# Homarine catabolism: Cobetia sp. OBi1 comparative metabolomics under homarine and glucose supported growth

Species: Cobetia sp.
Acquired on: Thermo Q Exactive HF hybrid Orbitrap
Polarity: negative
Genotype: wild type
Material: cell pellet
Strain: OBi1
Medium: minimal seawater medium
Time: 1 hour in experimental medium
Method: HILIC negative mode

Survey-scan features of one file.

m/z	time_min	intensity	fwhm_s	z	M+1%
98.060	10.84	3.3e5	11	-	-
142.050	10.86	1.7e6	9	1	6
118.050	10.86	4.1e5	12	-	-
447.136	10.88	7.1e5	12	1	20
165.019	10.91	1.5e6	10	1	8
121.028	10.92	6.3e5	11	-	-
441.037	10.92	4.0e5	6	1	20
179.055	10.94	1.0e6	40	-	-
89.023	10.94	9.2e5	14	-	-
161.045	10.94	7.6e5	26	-	-
325.125	10.94	5.6e5	7	1	14
319.027	10.94	2.8e5	6	1	13
71.013	10.95	1.4e6	27	-	-
113.023	10.95	1.1e6	20	1	6
101.023	10.95	1.0e6	22	1	5
143.034	10.95	5.6e5	16	1	8
242.052	10.95	4.8e5	14	-	-
359.120	10.95	4.3e5	12	1	15
87.008	10.97	3.6e5	56	-	-
132.867	10.98	5.1e5	3	-	-
134.864	10.98	3.8e5	4	-	-
215.032	11.00	4.7e6	4	1	8
61.987	11.00	2.6e6	13	-	-
98.966	11.00	2.6e6	6	-	-
80.916	11.00	7.2e5	3	-	-
208.934	11.00	6.1e5	4	-	-
107.035	11.00	5.6e5	5	-	-
78.918	11.00	5.5e5	4	-	-
351.041	11.01	6.5e5	18	1	12
96.984	11.01	2.9e5	146	-	-
337.125	11.03	1.2e6	11	1	13
337.113	11.03	2.9e5	9	1	14
157.061	11.04	2.6e7	13	1	7
346.056	11.04	5.8e5	18	1	14
94.979	11.06	3.2e7	146	1	0
331.027	11.06	7.2e5	11	1	13
155.058	11.06	2.6e5	25	-	-
95.979	11.07	1.7e6	144	-	-
76.969	11.07	1.4e6	135	-	-
662.102	11.11	5.4e5	13	-	-
